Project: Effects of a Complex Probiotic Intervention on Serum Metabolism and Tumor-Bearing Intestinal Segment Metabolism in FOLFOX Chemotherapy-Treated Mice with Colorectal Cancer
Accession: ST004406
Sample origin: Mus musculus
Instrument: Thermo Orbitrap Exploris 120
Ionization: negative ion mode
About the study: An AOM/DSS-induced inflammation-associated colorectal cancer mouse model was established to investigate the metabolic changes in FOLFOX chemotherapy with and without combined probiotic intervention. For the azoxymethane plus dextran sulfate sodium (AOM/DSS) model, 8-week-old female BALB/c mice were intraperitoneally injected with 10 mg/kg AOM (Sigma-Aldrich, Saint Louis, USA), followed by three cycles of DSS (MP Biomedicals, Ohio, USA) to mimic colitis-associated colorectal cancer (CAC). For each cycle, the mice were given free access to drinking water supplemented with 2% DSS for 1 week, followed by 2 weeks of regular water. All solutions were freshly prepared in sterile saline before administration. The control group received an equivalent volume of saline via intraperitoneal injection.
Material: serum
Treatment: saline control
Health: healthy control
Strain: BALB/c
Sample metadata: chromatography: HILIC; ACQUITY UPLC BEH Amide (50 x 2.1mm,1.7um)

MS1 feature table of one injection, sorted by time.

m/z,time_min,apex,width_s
142.020,2.93,1.4e5,13
367.143,2.93,1.3e5,5
223.019,2.93,1.3e5,3
151.018,2.93,1.3e5,4
199.010,2.93,1.0e5,8
202.071,2.93,1.0e5,10
381.007,2.93,9.7e4,3
366.138,2.93,8.6e4,4
134.045,2.93,7.7e4,2
413.289,2.93,7.1e4,22
261.058,2.93,6.5e4,3
219.006,2.93,5.6e4,6
283.029,2.95,2.3e5,5
106.041,2.95,7.3e4,9
294.178,2.95,7.2e4,10
451.085,2.95,4.9e4,3
282.032,2.95,4.3e4,3
208.984,2.96,5.1e5,3
452.082,2.96,1.9e5,3
119.976,2.96,1.9e5,6
102.056,2.96,1.7e5,4
132.867,2.96,1.6e5,6
134.865,2.96,1.2e5,14
157.025,2.96,9.7e4,3
142.051,2.96,6.5e4,11
162.982,2.96,6.4e4,7
341.083,2.97,7.0e5,4
274.060,2.97,4.3e5,3
245.113,2.97,3.2e5,3
323.134,2.97,2.6e5,3
198.074,2.97,2.4e5,3
258.082,2.97,1.5e5,3
204.087,2.97,1.2e5,5
302.072,2.97,9.6e4,3
217.082,2.97,9.5e4,3
402.088,2.97,8.7e4,3
229.008,2.97,8.3e4,3
398.122,2.97,7.9e4,3
117.068,2.97,6.6e4,3
427.125,2.97,5.5e4,3
425.123,2.97,5.2e4,3
301.216,2.97,3.9e4,9
278.220,2.97,3.0e4,4
199.037,2.98,8.0e5,3
365.088,2.98,1.3e5,4
224.958,2.98,8.1e4,3
293.068,2.98,5.6e4,3
299.258,2.98,4.2e4,3
415.306,2.98,4.2e4,19
380.099,2.98,4.1e4,3
255.046,2.98,3.7e4,3
118.992,2.98,3.2e4,3
150.039,2.98,2.9e4,4
279.252,2.98,2.8e4,3
766.925,2.99,4.9e5,3
736.915,2.99,4.2e5,3
765.918,2.99,2.7e5,3
335.078,2.99,9.7e4,3
437.289,2.99,3.8e4,3
165.019,2.99,3.1e4,3
307.083,3.00,2.2e5,3
162.939,3.00,1.8e5,4
739.938,3.00,1.8e5,3
769.949,3.00,1.7e5,3
768.940,3.00,1.1e5,3
378.240,3.00,8.6e4,15
306.087,3.00,5.8e4,3
236.970,3.00,3.2e4,10
101.024,3.02,1.9e6,3
269.088,3.02,1.6e6,4
278.087,3.02,6.8e5,5
180.066,3.02,6.0e5,3
528.277,3.02,4.9e5,3
189.066,3.02,2.5e5,6
225.061,3.02,1.4e5,5
310.150,3.02,9.9e4,5
244.082,3.02,9.2e4,5
263.058,3.02,5.4e4,6
307.263,3.02,4.7e4,11
271.106,3.03,9.8e5,3
244.058,3.03,4.8e5,3
177.040,3.03,4.1e5,5
188.082,3.03,3.0e5,5
217.022,3.03,2.7e5,5
278.043,3.03,2.2e5,3
303.077,3.03,2.2e5,3
223.081,3.03,1.8e5,4
218.021,3.03,1.6e5,3
147.946,3.03,1.2e5,5
200.032,3.03,1.2e5,3
352.212,3.03,1.1e5,5
151.061,3.03,9.8e4,20
670.835,3.03,9.7e4,5
262.048,3.03,9.7e4,5
237.061,3.03,9.3e4,3
467.060,3.03,8.9e4,3
465.968,3.03,8.9e4,4
137.024,3.03,8.5e4,6
149.944,3.03,8.0e4,5
207.050,3.03,7.8e4,4
563.946,3.03,6.3e4,4
154.062,3.03,5.0e4,6
326.123,3.03,4.9e4,5
408.910,3.04,1.9e6,3
506.887,3.04,1.7e6,3
646.874,3.04,1.6e6,3
686.809,3.04,1.4e6,3
310.933,3.04,1.4e6,3
588.832,3.04,1.0e6,3
187.001,3.04,9.8e5,3
410.001,3.04,9.4e5,3
71.014,3.04,8.7e5,4
784.785,3.04,7.7e5,3
253.092,3.04,7.3e5,4
507.979,3.04,6.9e5,3
142.975,3.04,6.1e5,3
744.850,3.04,6.1e5,3
246.020,3.04,5.4e5,3
604.863,3.04,5.4e5,3
114.980,3.04,5.2e5,5
434.947,3.04,4.7e5,3
882.762,3.04,3.9e5,3
159.965,3.04,3.4e5,3
336.970,3.04,3.4e5,3
337.053,3.04,3.4e5,3
158.969,3.04,3.3e5,4
312.024,3.04,3.2e5,3
313.113,3.04,2.9e5,4
605.957,3.04,2.9e5,3
532.923,3.04,2.8e5,3
454.917,3.04,2.5e5,3
412.956,3.04,2.4e5,5
411.999,3.04,2.3e5,3
509.977,3.04,2.2e5,3
228.063,3.04,2.2e5,3
982.730,3.04,2.2e5,3
353.208,3.04,2.1e5,5
314.979,3.04,2.1e5,5
137.996,3.04,2.1e5,5
436.905,3.04,2.0e5,3
980.738,3.04,1.9e5,3
510.932,3.04,1.9e5,5
550.875,3.04,1.7e5,5
212.956,3.04,1.6e5,5
356.939,3.04,1.4e5,3
452.900,3.04,1.4e5,3
840.751,3.04,1.4e5,3
630.900,3.04,1.3e5,2
391.151,3.04,1.3e5,3
411.089,3.04,1.3e5,3
277.032,3.04,1.3e5,3
265.074,3.04,1.2e5,3
453.895,3.04,1.2e5,3
172.985,3.04,1.2e5,3
381.240,3.04,1.1e5,3
209.066,3.04,1.1e5,3
436.945,3.04,1.1e5,3
608.909,3.04,1.0e5,4
199.001,3.04,1.0e5,3
396.978,3.04,1.0e5,4
267.089,3.04,1.0e5,3
221.983,3.04,9.8e4,4
886.737,3.04,9.5e4,4
159.029,3.04,8.7e4,4
490.913,3.04,8.6e4,6
435.030,3.04,8.3e4,4
132.946,3.04,7.8e4,3
572.858,3.04,7.4e4,11
826.715,3.04,7.2e4,4
904.719,3.04,6.8e4,3
171.006,3.04,6.8e4,3
592.830,3.04,6.8e4,3
243.074,3.04,6.3e4,3
768.812,3.04,6.3e4,5
412.906,3.04,5.5e4,3
689.783,3.04,5.3e4,5
922.698,3.04,5.0e4,3
509.861,3.04,4.8e4,5
171.056,3.04,4.5e4,4
707.773,3.04,4.5e4,3
116.978,3.04,4.1e4,3
728.742,3.04,3.9e4,3
220.082,3.04,3.6e4,5
392.879,3.05,9.2e5,5
505.963,3.05,8.9e5,3
407.986,3.05,7.9e5,3
294.902,3.05,6.5e5,5
490.855,3.05,6.4e5,5
238.092,3.05,4.2e5,3
603.939,3.05,4.2e5,3
267.074,3.05,4.1e5,3
221.030,3.05,3.9e5,3
119.016,3.05,3.5e5,4
242.043,3.05,3.1e5,3
310.009,3.05,3.0e5,3
648.849,3.05,2.5e5,5
226.048,3.05,2.5e5,3
128.071,3.05,2.2e5,3
249.025,3.05,2.1e5,3
179.038,3.05,1.9e5,5
714.895,3.05,1.8e5,3
238.993,3.05,1.7e5,4
196.058,3.05,1.7e5,3
338.928,3.05,1.4e5,3
181.071,3.05,1.4e5,4
742.776,3.05,1.4e5,4
217.011,3.05,1.3e5,4
463.952,3.05,1.2e5,3
644.798,3.05,1.2e5,6
561.928,3.05,1.1e5,3
377.209,3.05,1.1e5,5
235.120,3.05,1.1e5,5
97.977,3.05,1.0e5,3
494.955,3.05,1.0e5,5
379.224,3.05,1.0e5,5
510.883,3.05,1.0e5,3
744.776,3.05,9.7e4,3
984.715,3.05,8.4e4,3
824.721,3.05,7.8e4,4
842.751,3.05,7.5e4,3
806.744,3.05,7.5e4,3
202.938,3.05,6.9e4,3
953.705,3.05,6.9e4,3
103.956,3.05,6.0e4,7
216.077,3.05,5.8e4,6
447.921,3.05,5.7e4,3
140.035,3.05,5.2e4,7
672.833,3.05,5.1e4,6
643.874,3.05,5.1e4,3
242.102,3.05,4.8e4,3
351.110,3.05,4.6e4,3
110.024,3.05,4.5e4,8
144.066,3.05,4.4e4,7
146.024,3.05,4.4e4,8
122.024,3.05,4.2e4,10
111.031,3.05,3.4e4,6
294.118,3.06,1.1e6,4
215.007,3.06,2.0e5,4
260.077,3.06,1.9e5,5
221.154,3.06,1.3e5,5
546.822,3.06,1.1e5,8
268.129,3.06,7.7e4,3
292.102,3.06,7.6e4,3
726.744,3.06,7.0e4,7
145.098,3.06,6.4e4,12
197.092,3.06,6.4e4,5
203.093,3.06,6.0e4,5
223.027,3.06,4.7e4,6
566.898,3.06,3.7e4,5
350.868,3.07,1.7e5,9
380.256,3.07,5.6e4,14
255.250,3.07,3.1e4,10
277.073,3.08,1.3e5,3
135.029,3.08,8.9e4,9
154.036,3.08,8.8e4,5
299.098,3.08,8.8e4,3
252.892,3.08,7.7e4,9
450.843,3.08,5.0e4,9
195.050,3.08,4.7e4,9
366.108,3.08,4.7e4,5
115.003,3.08,3.8e4,3
248.995,3.08,2.9e4,6
242.176,3.08,2.8e4,10
193.025,3.08,2.3e4,7
345.227,3.10,1.4e5,2
448.845,3.10,1.3e5,9
123.902,3.10,1.2e5,8
628.767,3.10,7.5e4,7
530.791,3.10,6.5e4,5
117.954,3.10,4.9e4,5
132.867,3.10,4.7e4,7
112.988,3.10,3.0e4,5
238.858,3.10,3.0e4,5
336.835,3.10,2.8e4,5
311.295,3.10,2.6e4,11
118.992,3.10,2.3e4,6
394.858,3.10,2.3e4,5
126.905,3.10,2.2e4,8
492.834,3.10,2.1e4,5
271.227,3.10,2.1e4,12
177.030,3.10,2.0e4,6
127.897,3.10,1.9e4,7
236.860,3.11,1.4e5,6
334.837,3.11,1.2e5,6
296.098,3.11,8.5e4,5
432.814,3.11,7.9e4,5
591.807,3.11,4.6e4,10
628.824,3.11,3.0e4,6
434.812,3.11,2.8e4,4
199.133,3.11,2.4e4,8
590.809,3.11,2.3e4,6
161.944,3.11,2.1e4,5
549.797,3.11,2.0e4,5
162.939,3.12,5.1e5,8
116.035,3.12,3.6e5,5
215.032,3.12,1.3e5,9
158.045,3.12,6.4e4,5
164.938,3.12,4.5e4,6
217.029,3.12,4.2e4,8
493.830,3.12,3.8e4,5
216.987,3.12,2.9e4,5
353.843,3.12,2.7e4,6
252.062,3.12,2.3e4,8
574.859,3.12,1.9e4,6
376.905,3.14,6.6e4,16
474.882,3.14,6.1e4,13
334.895,3.14,4.4e4,10
530.848,3.14,4.1e4,6
395.853,3.14,3.8e4,7
432.871,3.14,3.5e4,8
451.820,3.14,3.1e4,6
514.817,3.14,2.9e4,5
612.794,3.14,2.7e4,6
105.989,3.14,1.9e4,7
196.072,3.15,2.0e5,2
575.834,3.15,3.2e4,7
495.267,3.15,2.7e4,5
477.857,3.15,2.7e4,6
318.863,3.15,2.4e4,9
242.051,3.16,4.9e5,7
253.056,3.16,4.8e4,8
103.003,3.16,4.7e4,11
278.928,3.16,4.5e4,12
163.061,3.16,2.6e4,7
220.887,3.16,2.1e4,8
88.040,3.18,2.4e5,3
173.056,3.18,1.7e5,3
341.083,3.18,1.5e5,7
325.088,3.18,3.5e4,7
413.167,3.18,3.5e4,3
556.885,3.18,2.5e4,8
145.061,3.18,2.3e4,5
240.036,3.18,2.2e4,8
102.056,3.19,8.2e4,4
229.082,3.19,3.2e4,10
379.880,3.19,3.0e4,7
236.918,3.19,2.6e4,10
292.139,3.19,2.1e4,6
458.908,3.20,3.4e4,8
213.113,3.20,2.7e4,5
271.154,3.22,7.6e4,2
170.057,3.22,2.5e4,5
616.897,3.22,2.0e4,6
199.097,3.23,1.1e5,3
200.052,3.23,2.6e4,3
416.898,3.23,2.0e4,7
201.113,3.24,1.9e5,3
324.072,3.24,1.4e5,3
165.019,3.24,4.2e4,12
360.931,3.24,3.6e4,8
478.984,3.24,3.1e4,5
442.934,3.25,2.5e4,4
262.954,3.27,5.8e4,4
647.969,3.29,1.6e6,2
485.001,3.29,1.1e6,3
171.027,3.29,8.9e5,9
373.009,3.30,1.6e6,7
127.001,3.30,1.5e6,9
673.025,3.30,1.3e6,7
576.996,3.30,1.1e6,7
915.986,3.30,1.0e6,5
567.004,3.30,9.9e5,6
291.006,3.30,8.5e5,7
1050.972,3.30,6.9e5,5
96.756,3.30,4.2e5,3
73.111,3.30,2.5e5,5
82.111,3.31,1.4e6,6
1079.992,3.31,1.0e6,5
649.006,3.31,6.9e5,7
402.998,3.31,6.6e5,7
1149.345,3.31,6.5e5,3
337.235,3.31,4.4e5,9
401.040,3.31,4.0e5,6
209.003,3.31,4.0e5,6
77.555,3.31,3.9e5,5
1190.513,3.32,1.9e6,3
70.449,3.32,1.8e6,5
1161.492,3.32,1.7e6,5
97.672,3.32,1.6e6,4
756.538,3.32,1.6e6,5
537.014,3.32,1.6e6,6
701.020,3.32,1.5e6,3
100.334,3.32,1.2e6,5
106.783,3.32,1.1e6,3
1125.385,3.32,9.3e5,4
1133.039,3.32,8.0e5,3
94.447,3.32,6.5e5,3
85.335,3.32,6.2e5,3
88.671,3.32,6.0e5,3
499.038,3.32,5.3e5,5
647.048,3.32,5.2e5,3
565.046,3.32,5.2e5,6
82.003,3.32,5.1e5,7
89.891,3.32,5.0e5,3
117.257,3.32,5.0e5,3
80.780,3.32,5.0e5,3
783.024,3.32,4.9e5,5
472.002,3.32,4.7e5,7
108.114,3.32,4.5e5,3
483.043,3.32,4.4e5,4
